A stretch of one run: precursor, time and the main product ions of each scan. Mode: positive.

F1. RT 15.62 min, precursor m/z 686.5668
297.0841 7; 355.0719 34; 356.0712 8
357.0685 5; 371.1033 100; 372.1024 23
372.1084 9; 373.0826 13; 373.1001 14
374.0819 3; 429.0911 8; 447.1017 3
539.2918 5; 684.2066 14

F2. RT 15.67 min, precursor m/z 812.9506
176.9696 5; 183.8366 5; 270.8556 12
271.1902 6; 285.2440 12; 298.3488 6
311.2599 6; 313.2755 100; 314.2788 17
325.2758 5; 329.2705 8; 331.2862 10
337.2368 20; 349.2733 8; 369.3023 7
406.2801 6; 409.2949 31; 421.2953 9
438.3811 6; 465.2543 11; 539.2914 87
540.2947 25; 551.5064 58; 552.5098 22
569.5170 42; 570.5205 15; 686.1848 5
716.2332 8

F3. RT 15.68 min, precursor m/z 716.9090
223.0649 8; 297.0841 16; 298.0837 4
313.2755 9; 355.0719 19; 356.0711 4
371.1033 57; 372.1025 12; 372.1085 4
373.1001 7; 429.0911 100; 430.0898 27
430.0979 7; 431.0879 18; 431.0962 3
432.0868 4; 445.1225 72; 446.1212 17
446.1288 5; 447.1192 12; 519.1414 5
667.1801 22; 668.1805 14; 669.1773 9
670.1774 3; 681.1958 18; 682.1973 11
683.1934 6

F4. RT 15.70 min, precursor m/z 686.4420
297.0841 7; 355.0719 37; 356.0711 9
357.0686 5; 371.1033 100; 372.1024 23
372.1084 9; 373.0826 12; 373.1002 14
429.0911 10; 446.1223 3; 447.1018 3
684.2065 27

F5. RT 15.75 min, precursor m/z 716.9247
223.0649 8; 297.0841 17; 298.3485 9
337.2756 5; 355.0719 17; 356.0714 4
371.1034 59; 372.1024 13; 372.1084 5
373.1002 8; 429.0911 100; 430.0898 25
430.0978 7; 431.0880 18; 432.0868 3
445.1226 76; 446.1213 17; 446.1295 5
447.1191 14; 519.1415 6; 667.1801 20
668.1805 13; 669.1776 9; 670.1782 4
681.1956 19; 682.1963 11; 683.1932 7
684.1922 3

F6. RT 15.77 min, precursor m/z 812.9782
176.9695 5; 183.8366 4; 270.8556 14
271.1902 7; 298.3486 6; 313.2755 100
314.2787 19; 331.2860 12; 355.0722 6
372.1031 6; 431.0879 10; 465.2541 9
539.2914 93; 540.2947 26; 541.2855 4
541.2977 4; 551.5063 57; 552.5096 20
569.5169 44; 570.5201 14; 686.1859 8
716.2339 21; 777.5261 4

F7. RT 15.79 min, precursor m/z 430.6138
176.9695 4; 187.1340 5; 201.1497 11
233.1217 8; 331.2649 9; 333.2806 5
335.2964 15; 349.2757 33; 350.2791 8
355.0722 7; 355.2864 5; 363.2914 10
365.3071 15; 367.2864 11; 372.1032 5
381.3020 100; 382.3054 27; 397.3335 12
413.3284 16; 414.3318 4

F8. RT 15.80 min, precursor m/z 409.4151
176.9695 43; 201.1498 44; 233.1219 43
326.2250 45; 365.3071 52; 382.3055 94
407.2792 100; 407.3153 40

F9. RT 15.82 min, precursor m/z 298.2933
149.1333 41; 149.1745 22; 163.1491 34
177.1648 23; 191.1806 22; 247.2434 100
248.2468 18; 265.2540 64

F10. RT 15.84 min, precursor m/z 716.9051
223.0649 9; 297.0841 16; 298.3486 6
313.2756 9; 329.2705 10; 351.2526 7
355.0720 18; 356.0712 4; 371.1033 57
372.1024 13; 372.1084 5; 373.1002 8
429.0910 100; 430.0899 27; 430.0980 7
431.0879 20; 445.1226 78; 446.1213 18
446.1292 5; 447.1191 13; 519.1418 6
667.1801 21; 668.1805 14; 669.1773 9
681.1958 18; 682.1964 11; 683.1931 7
685.4182 3

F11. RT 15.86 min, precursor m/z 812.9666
176.9695 6; 183.8367 5; 223.0649 12
270.8556 15; 271.1901 6; 297.0840 13
313.2755 100; 314.2788 19; 329.2703 7
331.2860 11; 351.2527 15; 355.0719 9
372.1029 9; 430.0952 7; 430.3555 7
447.1194 11; 465.2541 11; 539.2913 92
540.2946 24; 541.2984 5; 551.5063 66
552.5096 25; 569.5169 40; 570.5203 16
685.4165 8; 777.5237 5

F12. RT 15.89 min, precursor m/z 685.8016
176.9694 4; 228.0707 7; 297.0843 7
299.0633 3; 353.2683 6; 355.0718 44
356.0712 10; 357.0684 3; 371.1033 100
372.1023 20; 372.1084 7; 373.0826 12
373.1001 14; 429.0910 23; 430.0901 5
431.0880 5; 447.1009 3; 684.1836 6
684.2066 83; 684.2299 6

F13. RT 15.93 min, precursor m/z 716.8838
223.0649 9; 297.0841 17; 298.0837 4
355.0719 18; 356.0713 4; 371.1034 59
372.1024 16; 372.1084 6; 373.1001 8
429.0911 100; 430.0898 24; 430.0978 7
431.0879 20; 432.0869 3; 445.1225 72
446.1213 17; 446.1290 5; 447.1192 12
519.1417 6; 667.1801 22; 668.1805 12
669.1771 9; 670.1777 3; 681.1956 17
682.1962 11; 683.1935 8

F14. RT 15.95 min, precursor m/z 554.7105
223.0649 6; 299.0635 3; 355.0719 20
356.0710 5; 371.1033 100; 372.1022 23
372.1083 12; 373.1001 15; 374.0992 3
430.0908 7

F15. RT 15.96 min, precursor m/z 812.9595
176.9695 6; 183.8366 7; 270.8557 15
271.1902 6; 313.2755 94; 314.2789 17
331.2860 10; 372.1068 8; 430.0909 11
465.2544 9; 539.2912 100; 540.2948 27
551.5064 71; 552.5099 24; 569.5170 38
570.5204 17; 777.5222 7

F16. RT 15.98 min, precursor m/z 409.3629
176.9695 21; 407.2790 100; 407.3153 22

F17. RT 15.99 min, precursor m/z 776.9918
223.0649 7; 281.0528 7; 297.0842 25
299.0634 29; 315.0949 9; 355.0719 13
371.1033 100; 372.1024 23; 372.1083 8
373.1001 14; 389.1141 31; 390.1129 6
429.0911 39; 430.0899 10; 431.0879 7
445.1226 60; 446.1212 15; 447.1191 10
503.1103 74; 504.1097 23; 505.1068 16
519.1418 27; 520.1414 9; 521.1382 6
741.1992 36; 742.1998 25; 743.1973 18
744.1974 9

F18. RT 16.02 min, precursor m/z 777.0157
281.0528 6; 297.0842 25; 299.0635 27
300.0633 5; 315.0949 9; 355.0720 13
371.1034 100; 372.1025 23; 372.1085 8
373.1002 13; 389.1142 30; 390.1130 6
429.0912 37; 430.0899 9; 431.0880 7
445.1227 56; 446.1213 13; 447.1193 10
503.1104 74; 504.1099 24; 505.1068 16
519.1420 25; 520.1416 8; 521.1384 6
741.1993 34; 742.2000 24; 743.1976 18
744.1977 8

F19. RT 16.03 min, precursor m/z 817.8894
223.0650 8; 247.0684 5; 256.2650 3
272.8420 4; 281.0528 7; 299.0811 4
301.0603 4; 355.0721 18; 372.1068 15
373.1064 3; 389.1141 53; 429.0912 9
430.0908 14; 445.1227 58; 503.1106 100
504.1139 8; 519.1418 9; 520.1411 7
741.1731 4; 741.1996 52; 741.2266 4
742.1995 8; 744.1959 3; 778.2406 5
779.2342 11

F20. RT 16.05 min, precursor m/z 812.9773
176.9695 7; 223.0650 19; 270.8556 15
281.0527 11; 313.2755 91; 314.2788 18
331.2858 10; 372.1071 8; 391.1112 9
429.0912 100; 465.2542 11; 503.1104 94
539.2912 85; 540.2948 20; 551.5064 47
552.5096 18; 569.5169 36; 570.5202 13
744.1961 14

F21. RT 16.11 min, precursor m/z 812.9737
226.9528 10; 238.9089 7; 269.2491 10
270.8557 15; 271.1900 6; 285.2440 7
288.9236 6; 304.8961 12; 313.2755 97
314.2789 22; 316.8522 8; 331.2861 10
379.2842 8; 465.2539 11; 539.2913 100
540.2947 28; 551.5063 62; 552.5097 24
569.5168 40; 570.5204 15; 777.5225 6

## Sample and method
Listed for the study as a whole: Synechococcus, environmental samples
Mass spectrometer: solariX
Preparation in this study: Solid-phase extraction of DOM (PPL), LC-MS/MS in positive mode on a solariX instrument.
Material: marine dissolved organic matter extract
Method: positive mode MS2, solariX
Data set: DOM Interlab-LCMS 2021- Lab 023
